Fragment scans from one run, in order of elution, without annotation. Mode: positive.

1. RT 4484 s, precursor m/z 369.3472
135.052 <44.7>
147.050 <35.6>
161.049 <58.2>
175.069 <29.7>
189.112 <43.2>
203.110 <44.8>
215.114 <36.7>
229.144 <33.3>
233.176 <60.1>
243.138 <100.0>
257.200 <54.4>
259.204 <47.1>
273.245 <37.6>
287.233 <66.3>

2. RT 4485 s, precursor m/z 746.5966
184.006 <100.0>
184.976 <2.7>
482.448 <2.7>
547.491 <5.1>
605.698 <8.3>
648.827 <2.0>
703.912 <3.8>
710.688 <2.3>
727.835 <4.7>
728.766 <6.6>
729.610 <4.9>

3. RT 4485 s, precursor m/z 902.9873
95.084 <19.7>
97.100 <10.9>
109.100 <15.2>
121.099 <12.2>
123.115 <6.7>
135.115 <10.1>
149.131 <6.7>
184.070 <67.6>
247.237 <6.7>
265.249 <18.8>
577.512 <5.3>
601.510 <8.8>
603.525 <100.0>
605.537 <10.6>

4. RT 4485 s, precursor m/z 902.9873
313.215 <3.3>
577.310 <9.7>
601.760 <5.8>
603.563 <100.0>
604.275 <8.8>
605.701 <9.6>
623.399 <6.9>
629.650 <12.0>
631.812 <3.5>
838.738 <3.8>
843.749 <12.4>
844.778 <4.8>
884.796 <21.1>
885.871 <58.2>

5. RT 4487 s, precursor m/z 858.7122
184.017 <100.0>
185.082 <25.0>
186.049 <12.4>
410.443 <2.4>
589.608 <3.0>
675.638 <3.6>
717.690 <5.4>
795.895 <2.2>
798.570 <5.6>
821.196 <2.2>
840.945 <9.5>
841.629 <14.4>

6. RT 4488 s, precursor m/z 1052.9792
517.536 <39.0>
548.939 <57.6>
642.624 <28.0>
660.352 <40.5>
934.908 <37.2>
992.800 <28.1>
1014.603 <56.9>
1017.123 <45.2>
1023.190 <45.1>
1024.909 <56.9>
1034.438 <100.0>
1035.212 <37.6>
1036.313 <79.3>
1050.850 <43.0>

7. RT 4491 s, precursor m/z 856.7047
183.980 <100.0>
838.004 <2.4>
838.829 <2.2>

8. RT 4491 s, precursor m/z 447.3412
85.121 <12.9>
99.102 <12.5>
141.158 <74.6>
148.952 <6.3>
275.144 <3.9>
287.334 <3.4>
289.228 <100.0>
303.251 <3.4>
307.208 <28.7>
387.147 <5.6>
389.162 <5.8>
415.217 <3.0>
429.284 <21.3>
430.274 <7.2>

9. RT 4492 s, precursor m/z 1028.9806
353.298 <11.3>
390.149 <13.6>
426.118 <13.3>
647.794 <15.4>
659.713 <20.3>
673.777 <31.2>
729.767 <36.3>
755.733 <17.4>
783.990 <11.0>
969.630 <15.7>
983.918 <10.9>
986.072 <12.5>
1011.078 <67.0>
1012.160 <100.0>

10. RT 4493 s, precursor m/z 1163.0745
390.112 <13.5>
484.340 <15.5>
509.533 <16.8>
576.600 <13.8>
758.901 <26.6>
770.706 <23.2>
899.875 <21.2>
912.807 <22.9>
1051.026 <17.7>
1089.787 <20.9>
1117.279 <24.4>
1119.121 <28.6>
1145.527 <100.0>
1161.204 <25.4>

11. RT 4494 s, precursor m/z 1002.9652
591.684 <11.8>
592.647 <11.7>
620.635 <18.2>
647.730 <13.8>
648.697 <20.4>
675.758 <10.7>
676.839 <22.4>
703.853 <11.5>
704.807 <26.9>
729.739 <11.7>
730.847 <47.3>
969.090 <17.2>
986.281 <18.2>
987.151 <100.0>

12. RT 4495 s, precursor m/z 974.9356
279.208 <27.6>
325.343 <37.7>
675.830 <40.2>
763.973 <28.8>
831.775 <29.3>
870.276 <33.5>
898.618 <34.4>
918.067 <39.2>
931.525 <49.0>
932.876 <51.4>
938.569 <27.3>
946.682 <50.1>
956.558 <100.0>
957.526 <81.1>

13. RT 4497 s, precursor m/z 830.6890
184.014 <100.0>
184.925 <2.3>

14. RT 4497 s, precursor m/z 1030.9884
184.070 <100.0>
263.836 <9.9>
274.276 <12.2>
373.959 <12.0>
389.027 <11.8>
390.028 <69.5>
441.890 <10.7>
464.991 <12.7>
567.783 <13.6>
592.997 <10.8>
675.541 <15.0>
686.268 <12.9>
812.402 <12.4>
899.002 <11.9>

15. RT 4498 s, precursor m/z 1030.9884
618.709 <16.3>
646.725 <13.5>
649.805 <18.5>
674.687 <19.2>
675.774 <12.9>
676.810 <13.2>
730.844 <12.8>
731.848 <23.2>
756.811 <20.3>
757.753 <21.5>
994.953 <9.7>
996.142 <10.6>
1012.462 <9.4>
1013.902 <100.0>

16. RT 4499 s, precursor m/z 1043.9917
329.046 <42.4>
425.235 <33.6>
453.045 <71.6>
545.187 <48.4>
577.512 <40.4>
969.825 <42.2>
983.898 <100.0>
984.986 <51.3>
1002.298 <37.1>
1006.060 <55.3>
1008.835 <48.7>
1011.678 <64.3>
1025.504 <99.5>
1027.018 <39.0>

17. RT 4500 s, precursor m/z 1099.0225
390.133 <17.4>
425.984 <100.0>
452.052 <12.4>
659.743 <14.7>
687.708 <61.4>
713.835 <26.1>
715.709 <52.5>
717.778 <38.8>
799.859 <52.9>
1053.040 <13.5>
1081.556 <69.2>
1082.240 <44.6>
1089.999 <13.7>
1099.006 <75.6>

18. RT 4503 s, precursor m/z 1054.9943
390.082 <16.1>
428.256 <10.8>
782.568 <10.2>
838.281 <14.7>
928.125 <17.7>
943.025 <31.3>
965.221 <16.5>
967.781 <20.9>
985.163 <13.9>
993.134 <10.4>
1010.927 <12.1>
1013.376 <8.8>
1019.532 <8.7>
1037.183 <100.0>

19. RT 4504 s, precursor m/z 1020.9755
95.084 <11.3>
97.100 <7.6>
109.100 <9.3>
111.115 <4.7>
123.115 <6.1>
137.130 <3.4>
267.265 <3.8>
323.326 <3.0>
397.362 <3.3>
663.619 <100.0>
719.680 <39.1>

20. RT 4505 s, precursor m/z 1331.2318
817.957 <7.2>
863.863 <6.4>
926.947 <8.2>
954.692 <6.7>
1159.282 <8.8>
1167.366 <7.7>
1233.113 <9.5>
1271.590 <12.2>
1272.549 <7.9>
1274.723 <7.1>
1302.228 <8.9>
1303.832 <7.3>
1314.224 <16.2>
1315.301 <100.0>

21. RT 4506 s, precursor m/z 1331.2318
315.778 <60.4>
407.415 <59.0>
505.790 <52.4>
655.621 <67.2>
804.833 <53.2>
870.064 <59.7>
1158.664 <77.6>
1272.219 <63.2>
1279.397 <68.4>
1291.927 <100.0>
1298.990 <47.0>
1299.858 <54.0>
1312.698 <91.0>
1314.428 <83.5>

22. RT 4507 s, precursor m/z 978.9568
493.460 <13.9>
564.735 <18.9>
565.757 <21.7>
574.708 <12.7>
576.606 <20.9>
579.680 <11.3>
585.639 <12.3>
677.682 <12.1>
679.548 <60.9>
704.912 <22.4>
705.812 <36.0>
919.036 <30.8>
960.614 <42.2>
961.797 <100.0>

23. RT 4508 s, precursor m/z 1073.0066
331.042 <22.0>
425.267 <30.6>
605.784 <27.6>
659.677 <59.8>
687.809 <59.3>
689.753 <100.0>
717.719 <21.5>
773.780 <79.8>
799.971 <21.3>
820.470 <19.5>
960.948 <27.5>
1037.087 <55.2>
1054.721 <62.1>
1056.066 <41.2>

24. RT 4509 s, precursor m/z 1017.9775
390.113 <11.7>
426.147 <12.6>
604.593 <15.3>
605.603 <10.7>
690.570 <12.1>
716.813 <16.2>
717.686 <11.3>
718.787 <23.3>
958.347 <15.4>
973.957 <12.1>
999.643 <11.3>
1000.425 <14.9>
1001.105 <52.3>
1017.982 <100.0>

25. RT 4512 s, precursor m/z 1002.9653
388.189 <22.5>
390.141 <31.2>
426.104 <80.2>
573.351 <42.4>
574.473 <34.3>
703.801 <41.9>
795.155 <23.8>
871.695 <59.5>
928.463 <23.7>
932.958 <32.7>
942.447 <45.5>
984.752 <100.0>
985.927 <92.1>
994.794 <27.6>

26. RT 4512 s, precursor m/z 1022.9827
95.084 <22.7>
96.087 <4.3>
97.100 <13.2>
109.100 <13.1>
111.115 <7.6>
123.115 <8.9>
137.130 <4.5>
267.265 <4.5>
663.617 <29.1>
664.622 <98.2>
665.625 <100.0>
719.680 <7.1>
720.683 <37.4>
721.687 <44.5>

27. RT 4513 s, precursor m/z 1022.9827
663.687 <30.6>
664.686 <100.0>
665.666 <91.9>
666.355 <2.3>
719.701 <6.9>
720.748 <22.7>
721.736 <23.9>

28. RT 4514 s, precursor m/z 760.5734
184.004 <100.0>
281.017 <3.4>
505.272 <3.5>
547.470 <2.9>
619.654 <3.7>
702.535 <3.5>
742.120 <2.6>
742.743 <5.8>
743.641 <6.8>

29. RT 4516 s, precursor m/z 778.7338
110.059 <4.9>
184.070 <100.0>
185.074 <25.2>
186.077 <6.6>
207.966 <7.4>
266.984 <5.2>
315.193 <4.2>
319.004 <4.0>
371.034 <4.2>
372.953 <4.5>
432.813 <4.5>
439.021 <4.5>
612.410 <4.1>
654.609 <7.7>

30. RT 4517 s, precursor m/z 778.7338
184.077 <43.2>
185.045 <27.6>
411.359 <17.4>
507.614 <19.7>
588.583 <15.0>
671.274 <19.2>
733.606 <16.7>
749.945 <18.0>
751.037 <19.2>
754.446 <14.2>
757.060 <17.7>
760.550 <100.0>
761.707 <58.3>
770.631 <65.7>

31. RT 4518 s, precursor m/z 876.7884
95.084 <15.7>
97.100 <8.4>
109.100 <13.0>
121.100 <8.4>
123.115 <6.4>
135.115 <8.6>
146.979 <5.7>
184.070 <45.9>
239.233 <6.7>
247.239 <4.9>
265.248 <14.6>
575.496 <6.0>
577.509 <100.0>
603.525 <48.2>

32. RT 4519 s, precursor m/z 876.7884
549.461 <2.5>
551.591 <3.5>
575.607 <9.1>
577.509 <100.0>
603.590 <49.0>
604.864 <2.5>
605.705 <3.1>
671.572 <3.1>
764.762 <3.1>
817.688 <30.2>
841.720 <2.4>
855.994 <2.3>
859.022 <8.0>
859.839 <21.5>

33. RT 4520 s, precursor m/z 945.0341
550.398 <13.9>
631.734 <19.1>
645.673 <11.0>
701.891 <13.9>
782.590 <15.1>
827.042 <16.1>
851.930 <14.8>
884.894 <38.7>
885.794 <50.5>
909.708 <16.6>
915.247 <22.2>
926.673 <65.3>
927.581 <100.0>
928.285 <76.5>

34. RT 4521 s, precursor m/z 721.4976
184.008 <100.0>
185.077 <10.4>
381.073 <3.5>
591.027 <5.3>
595.412 <6.1>
634.464 <3.8>
642.186 <3.2>
661.624 <6.4>
685.473 <4.0>
689.544 <3.5>
694.848 <3.4>
702.757 <12.7>
703.592 <16.3>
704.457 <9.6>

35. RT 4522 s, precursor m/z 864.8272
338.297 <16.2>
492.437 <13.0>
523.452 <10.4>
563.945 <14.0>
565.604 <21.0>
577.589 <18.5>
591.708 <40.4>
679.613 <32.0>
752.768 <18.5>
804.748 <11.8>
805.814 <100.0>
846.761 <20.7>
847.604 <36.3>
848.340 <13.9>

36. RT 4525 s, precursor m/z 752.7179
361.278 <36.5>
364.301 <41.1>
389.299 <26.6>
390.280 <8.5>
392.281 <100.0>
611.629 <23.7>
692.444 <15.4>
693.672 <14.1>
694.467 <21.6>
709.596 <22.7>
716.508 <11.5>
723.099 <8.9>
734.556 <64.8>
735.519 <76.2>

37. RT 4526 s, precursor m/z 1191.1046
386.105 <17.9>
390.212 <14.0>
541.502 <23.4>
874.734 <18.8>
889.857 <100.0>
916.932 <14.0>
918.114 <38.7>
1076.139 <16.7>
1079.083 <19.9>
1129.336 <22.0>
1137.421 <31.6>
1159.679 <13.0>
1173.200 <61.3>
1174.766 <47.7>

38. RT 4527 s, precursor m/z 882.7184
183.992 <100.0>
506.296 <3.5>
599.627 <5.7>
600.438 <3.3>
604.857 <2.5>
616.668 <9.2>
625.920 <7.3>
626.705 <2.5>
770.893 <3.4>
822.686 <5.9>
823.794 <2.4>
840.900 <4.6>
864.148 <10.7>
864.818 <10.6>

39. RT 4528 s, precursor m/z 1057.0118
313.005 <26.6>
328.950 <27.3>
504.771 <16.4>
651.616 <14.7>
686.635 <22.6>
933.801 <11.4>
945.007 <44.0>
968.737 <25.0>
1008.085 <53.8>
1021.174 <97.3>
1022.302 <34.7>
1030.646 <32.8>
1039.219 <100.0>
1054.863 <31.9>

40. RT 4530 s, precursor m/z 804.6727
184.014 <100.0>
185.001 <7.0>
566.453 <2.1>
591.419 <3.7>
592.319 <2.3>
663.603 <3.3>
768.474 <2.0>
769.964 <2.0>
787.538 <10.0>

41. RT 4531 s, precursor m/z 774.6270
184.062 <100.0>
185.042 <3.6>
591.821 <2.2>
731.462 <5.3>
757.527 <5.2>

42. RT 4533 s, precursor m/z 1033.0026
620.812 <26.7>
648.932 <31.7>
649.719 <32.7>
691.820 <20.7>
733.157 <32.7>
733.881 <20.6>
759.022 <25.9>
759.733 <68.3>
874.313 <21.4>
957.104 <31.0>
983.751 <21.6>
999.880 <42.3>
1014.785 <54.7>
1016.025 <100.0>

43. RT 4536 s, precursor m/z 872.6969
184.037 <100.0>
504.432 <6.2>
573.594 <8.4>
575.629 <5.9>
577.279 <7.4>
608.609 <5.9>
627.623 <5.9>
687.837 <7.9>
816.710 <5.2>
833.684 <9.5>
836.083 <8.7>
838.004 <5.4>
854.677 <12.0>
855.747 <34.8>

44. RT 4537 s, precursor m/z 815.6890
184.114 <99.2>
185.058 <21.0>
408.449 <14.7>
489.180 <8.8>
559.606 <10.6>
697.977 <9.7>
755.578 <9.4>
773.967 <13.8>
781.047 <17.8>
783.011 <8.4>
784.008 <9.0>
788.867 <22.2>
797.775 <100.0>
798.745 <28.3>

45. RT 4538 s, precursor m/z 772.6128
184.018 <100.0>
184.890 <3.0>
583.637 <2.3>
712.951 <5.4>
728.804 <2.3>
738.958 <2.1>
754.618 <7.6>
755.770 <4.2>

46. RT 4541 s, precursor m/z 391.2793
71.103 <7.2>
113.077 <27.6>
148.975 <89.4>
166.992 <20.7>
261.057 <25.3>
279.136 <100.0>
331.226 <2.7>
373.272 <6.9>
374.169 <4.1>

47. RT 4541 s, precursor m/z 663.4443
439.196 <13.0>
495.258 <100.0>
551.319 <70.6>
607.381 <18.3>

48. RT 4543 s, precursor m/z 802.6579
183.986 <100.0>
661.754 <3.1>
742.954 <2.2>
759.714 <2.8>
766.505 <2.6>
784.710 <8.7>

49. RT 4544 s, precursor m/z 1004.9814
576.538 <41.0>
706.275 <45.8>
724.663 <27.8>
732.977 <48.3>
782.869 <26.5>
821.881 <22.1>
830.738 <27.1>
882.609 <24.5>
920.748 <34.9>
934.042 <28.2>
945.769 <39.8>
973.700 <38.5>
987.928 <100.0>
988.962 <63.9>

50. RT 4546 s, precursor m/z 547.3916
133.084 <8.5>
134.088 <2.0>
177.110 <2.9>
193.010 <11.8>
224.976 <2.1>
263.015 <10.0>
292.232 <3.3>
305.134 <100.0>

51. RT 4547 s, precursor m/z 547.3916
305.097 <100.0>
323.030 <20.9>
416.688 <3.7>
417.326 <6.0>
434.182 <3.2>
435.277 <62.8>
487.447 <12.9>
488.687 <3.1>
489.387 <5.2>
528.909 <4.8>
529.595 <26.3>
530.399 <50.0>
531.266 <3.2>
538.628 <8.1>

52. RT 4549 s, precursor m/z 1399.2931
545.541 <14.1>
584.470 <7.7>
680.736 <8.2>
1135.027 <9.1>
1155.864 <8.2>
1192.244 <7.5>
1235.970 <15.6>
1327.501 <7.7>
1340.408 <19.0>
1356.050 <8.1>
1368.725 <9.5>
1381.463 <8.7>
1382.302 <26.3>
1383.356 <100.0>

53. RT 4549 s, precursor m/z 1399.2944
375.404 <8.7>
379.197 <10.2>
395.354 <6.1>
710.079 <8.6>
759.797 <7.6>
831.736 <11.5>
1097.643 <9.1>
1148.291 <9.5>
1162.181 <6.3>
1289.647 <6.3>
1340.287 <8.3>
1353.481 <6.4>
1380.998 <29.4>
1382.381 <100.0>

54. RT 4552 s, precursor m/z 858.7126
184.050 <100.0>
184.984 <11.1>
186.019 <7.0>
717.851 <4.2>
800.428 <3.3>
818.993 <2.1>
822.576 <2.8>
840.875 <13.6>
841.745 <6.8>

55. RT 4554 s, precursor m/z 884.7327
183.989 <100.0>
186.051 <7.8>
504.278 <3.6>
599.696 <6.5>
600.637 <3.6>
602.546 <4.3>
628.594 <3.9>
772.950 <8.7>
799.716 <4.1>
849.624 <9.5>
862.531 <3.6>
866.244 <14.2>
867.323 <21.1>
868.186 <8.6>

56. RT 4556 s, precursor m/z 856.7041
183.982 <100.0>
592.483 <2.4>
838.875 <2.2>

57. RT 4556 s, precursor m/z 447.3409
99.138 <9.4>
141.064 <60.1>
149.030 <5.2>
289.109 <100.0>
307.185 <27.5>
387.117 <4.1>
389.223 <4.1>
429.337 <15.3>
430.295 <5.1>

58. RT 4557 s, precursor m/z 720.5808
184.020 <100.0>
579.631 <2.7>
660.267 <4.2>
702.656 <14.8>
703.689 <8.8>
711.100 <2.6>

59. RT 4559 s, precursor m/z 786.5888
184.027 <100.0>
392.303 <2.2>
504.466 <2.4>
645.767 <2.6>
710.662 <2.4>
726.860 <2.2>
728.621 <2.4>
744.694 <2.7>
751.021 <6.4>
751.768 <3.4>
756.310 <2.8>
760.687 <2.4>
761.868 <2.7>
768.795 <9.5>

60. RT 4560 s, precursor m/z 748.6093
184.000 <100.0>
185.099 <5.3>
186.044 <2.8>
364.310 <23.6>
385.333 <8.1>
563.553 <3.1>
605.904 <3.9>
607.643 <4.2>
688.285 <4.8>
697.367 <2.8>
713.591 <3.8>
729.912 <7.2>
730.847 <14.8>
731.740 <7.6>

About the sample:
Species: Homo sapiens
Mass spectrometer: LTQ Orbitrap Velos
Study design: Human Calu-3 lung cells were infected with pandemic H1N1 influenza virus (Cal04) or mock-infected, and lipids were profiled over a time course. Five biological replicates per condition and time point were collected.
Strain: Calu-3
Treatment: pandemic H1N1 influenza virus (Cal04)
Time: 24 h
Method: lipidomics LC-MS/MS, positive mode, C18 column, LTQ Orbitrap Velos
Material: cultured lung cells, lipid extract
Extract: MPLEx chloroform/methanol, organic phase (lipids)
Dataset: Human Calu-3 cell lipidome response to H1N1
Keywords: omics, lipidomics, H7N9
